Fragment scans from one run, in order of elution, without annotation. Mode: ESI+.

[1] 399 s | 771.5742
(184.0738 100)|(760.5841 82)|(185.0777 15)|(723.4882 12)|(599.4982 9)|(761.5803 4)|(577.5262 3)|(763.5917 3)|(186.0792 3)

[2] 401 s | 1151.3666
(782.5610 100)|(760.5825 74)|(1151.3575 36)|(783.5678 9)|(761.5969 7)|(184.0746 7)|(723.4991 5)|(599.4959 4)|(762.5754 2)|(1023.2351 1)|(774.6106 1)|(784.5652 1)|(759.5855 1)

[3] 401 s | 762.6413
(184.0731 100)|(185.0761 54)|(186.0777 27)|(760.1525 8)|(125.0003 6)|(385.2721 3)|(86.0978 2)

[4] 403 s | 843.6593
(760.5825 100)|(834.5977 72)|(835.6020 69)|(184.0734 29)|(785.5854 12)|(784.5381 5)|(658.5823 3)|(836.6141 1)|(784.5923 1)|(744.5849 1)|(836.5956 1)|(660.5292 1)|(185.0749 1)

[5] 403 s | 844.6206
(786.5980 100)|(844.6218 90)|(184.0731 22)|(761.5874 14)|(836.6000 3)|(835.5988 3)|(760.5820 2)|(837.6141 1)|(834.5951 1)

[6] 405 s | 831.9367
(184.0735 100)|(810.5931 75)|(811.6021 63)|(648.5698 46)|(772.5697 43)|(773.5032 26)|(773.6088 24)|(649.5184 23)|(812.6206 21)|(786.6061 20)|(748.5790 16)|(627.5309 11)|(185.0746 11)|(786.5772 9)|(504.3535 8)|(125.0010 6)|(812.5985 6)|(603.5211 5)|(829.0497 4)|(812.5519 4)|(732.6227 4)|(651.6036 4)

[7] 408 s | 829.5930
(829.5995 100)|(184.0737 25)|(687.4456 5)|(526.3266 5)|(506.3584 3)|(811.6891 2)|(811.6526 2)|(185.0800 2)|(771.6068 1)|(786.6013 1)|(185.1833 1)|(789.5115 1)|(770.6179 1)|(627.5362 1)|(343.2021 1)|(341.3038 1)

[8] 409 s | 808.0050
(787.6005 100)|(786.5980 69)|(184.0734 45)|(788.6004 37)|(749.5055 13)|(625.5116 8)|(603.5253 4)|(185.0750 3)|(652.5374 2)|(506.3589 2)|(507.3658 2)|(146.9809 1)|(124.9975 1)

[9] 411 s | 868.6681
(810.5963 100)|(184.0731 11)|(808.5705 2)|(502.3114 1)

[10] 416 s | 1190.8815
(1190.8687 100)|(808.5803 42)|(786.5985 38)|(809.5809 25)|(787.6026 25)|(184.0729 5)|(788.6020 4)|(603.5367 3)|(749.5040 3)|(812.6106 2)|(810.5910 2)|(796.5917 2)|(750.5138 2)|(774.6254 2)|(783.5696 1)|(810.6252 1)|(797.6415 1)|(811.5979 1)|(811.6260 1)|(813.6006 1)|(805.5491 1)|(775.5768 1)

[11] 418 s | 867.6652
(768.5508 100)|(627.5300 73)|(809.6083 45)|(807.5029 30)|(184.0760 11)|(764.4728 8)|(341.3040 6)|(811.5966 5)|(763.4528 3)|(808.5817 3)|(794.5928 3)|(808.6349 2)|(807.5885 2)|(823.6315 2)|(808.5328 2)|(185.0734 2)|(811.5766 2)|(764.4465 1)|(819.5737 1)|(784.5524 1)|(837.5264 1)|(482.3214 1)

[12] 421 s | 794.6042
(794.5967 100)|(653.5478 34)|(184.0733 15)|(367.3200 1)

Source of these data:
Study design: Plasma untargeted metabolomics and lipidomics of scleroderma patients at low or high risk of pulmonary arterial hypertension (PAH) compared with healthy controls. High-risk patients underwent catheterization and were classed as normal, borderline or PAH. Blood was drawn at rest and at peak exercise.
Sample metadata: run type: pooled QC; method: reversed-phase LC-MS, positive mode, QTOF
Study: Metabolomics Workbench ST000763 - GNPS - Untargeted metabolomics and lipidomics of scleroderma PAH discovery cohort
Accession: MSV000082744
